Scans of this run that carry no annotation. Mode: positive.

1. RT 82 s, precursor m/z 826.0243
strong (>30%): 187.056 335.910 353.096 485.952 526.922 590.721 658.833 704.377 724.837 730.145 732.023 733.920 808.394 808.903

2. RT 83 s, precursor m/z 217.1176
strong (>30%): 95.048 102.993 107.091 114.097 128.989 132.045 141.090 158.002 176.933 196.093 197.008 215.066

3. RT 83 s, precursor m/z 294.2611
strong (>30%): 140.033 160.136
medium (5-30%): 131.987 135.120 139.041 142.125 149.130 166.058 166.989 174.183 235.107 247.005 264.047 292.096

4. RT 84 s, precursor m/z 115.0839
strong (>30%): 75.910 98.960

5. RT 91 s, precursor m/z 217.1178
strong (>30%): 105.092 159.097 180.953 183.103 185.042 193.007 201.112 208.139
medium (5-30%): 141.090 201.000

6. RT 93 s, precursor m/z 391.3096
strong (>30%): 149.024 231.181 273.087 295.063 339.084 353.018 370.209
medium (5-30%): 193.043 203.057 333.213

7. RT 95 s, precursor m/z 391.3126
strong (>30%): 149.027 167.038 225.041 248.970 297.077
medium (5-30%): 113.127 169.123 182.079 221.117 249.897 261.155 279.165 299.837 389.091

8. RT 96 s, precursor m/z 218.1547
strong (>30%): 82.995 128.985 129.915 133.926 174.925 174.993 183.101 199.131
medium (5-30%): 155.104

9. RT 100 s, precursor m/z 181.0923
strong (>30%): 97.972 100.988 101.024 102.991 109.062 123.093 130.085 141.954 144.003 149.050 155.104 157.090 159.972 165.092

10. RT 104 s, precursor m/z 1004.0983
strong (>30%): 120.004 234.086 292.100 724.029 781.046 801.112 871.052 875.657 922.072 924.012 943.980 944.986
medium (5-30%): 805.772 944.127

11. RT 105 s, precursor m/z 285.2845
strong (>30%): 153.131 195.069 195.965 205.081 223.095 234.994 242.918 265.254 283.114 283.160 285.282
medium (5-30%): 211.043 225.106 229.167

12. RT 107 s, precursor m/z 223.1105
strong (>30%): 122.864 127.030 128.946 141.960 161.111 175.030 189.128 190.137 197.016 201.054 204.090 206.160 215.127 221.082

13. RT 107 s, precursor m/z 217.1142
strong (>30%): 110.974 123.043 124.087 125.022 137.061 144.082 172.065 174.983 183.096 193.001 195.982

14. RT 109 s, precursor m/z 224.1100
strong (>30%): 78.897 156.966 159.972 160.980 166.031 170.102 175.062 180.122 182.948 195.119 205.036 205.081 207.099 213.101

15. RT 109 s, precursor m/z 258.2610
strong (>30%): 97.033 117.021 139.109 168.898 194.117 195.047 197.087 223.018 239.128 239.192 242.119 242.956 243.061 256.264

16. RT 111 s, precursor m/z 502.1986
strong (>30%): 135.002 267.883 291.087 299.138 324.792 336.002 397.077 401.897 440.901 445.111 449.083 460.960 496.299 500.288

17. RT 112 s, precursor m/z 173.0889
strong (>30%): 111.056 128.989 129.057 134.055 154.960 157.088 171.059
medium (5-30%): 126.972 153.919

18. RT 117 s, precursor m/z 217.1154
strong (>30%): 122.042 144.080 145.084 156.111 165.088 181.122 183.099 184.108 200.141 201.122 211.112
medium (5-30%): 185.029

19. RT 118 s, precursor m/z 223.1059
strong (>30%): 111.966 141.957 143.135 145.051 158.929 176.108 176.994 179.001 203.951 206.065 207.091 207.987 211.059 221.079

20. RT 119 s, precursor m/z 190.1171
strong (>30%): 125.987 126.949 144.101 145.104 149.057 149.969 153.172 155.019 159.047 174.115
medium (5-30%): 105.965 122.945 128.964 162.971

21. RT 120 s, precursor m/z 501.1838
strong (>30%): 137.062 169.055 261.154 281.100 291.077 300.161 347.409 403.363 426.035 432.273 444.926 459.381 497.740 499.558

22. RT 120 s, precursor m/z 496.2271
strong (>30%): 107.984 153.053 167.074 180.175 185.082 212.088 227.102 245.082 277.091 284.158 297.238 311.127 385.238 417.030

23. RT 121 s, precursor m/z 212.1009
strong (>30%): 109.069 147.893 157.025 159.057 167.012 169.980 171.082 177.026 188.988 193.906 195.129 196.163 210.052 210.119

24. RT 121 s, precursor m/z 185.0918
strong (>30%): 183.100
medium (5-30%): 91.053 95.091 98.988 109.031 109.066 139.039 143.965 147.086 153.034 154.067 155.113 165.982 167.087

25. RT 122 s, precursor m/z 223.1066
strong (>30%): 107.082 121.027 131.002 136.079 177.063 185.077 190.991 198.966 202.181 205.089 205.129 207.072
medium (5-30%): 192.167

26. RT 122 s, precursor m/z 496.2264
strong (>30%): 125.059 154.077 185.081 209.074 224.113 293.980 311.106 361.144 363.026 439.097
medium (5-30%): 156.042 198.085 263.107 326.131

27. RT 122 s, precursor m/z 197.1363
strong (>30%): 115.053 136.067 153.953 156.970 169.135 170.973 195.095

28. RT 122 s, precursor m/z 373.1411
strong (>30%): 173.045 173.074 235.128 285.048 286.134 288.049 290.880 312.248 323.216 353.201 354.020 357.217 371.189

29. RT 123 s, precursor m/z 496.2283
strong (>30%): 153.055 154.064 155.069 167.069 182.062 185.056 185.082 186.086 223.086 236.063 266.127 299.110 314.044 317.126

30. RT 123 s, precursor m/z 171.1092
strong (>30%): 97.063 111.004 112.021 123.082 125.062 126.036 143.106 152.960 153.132 154.101 155.103 169.054 169.089
medium (5-30%): 133.103

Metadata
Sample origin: Homo sapiens
Mass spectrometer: maXis
Run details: clinical group: healthy; method: electrospray ionization (positive), C18 reverse phase, maXis Impact; extract: ethanol-water (1:1); material: skin swab
Data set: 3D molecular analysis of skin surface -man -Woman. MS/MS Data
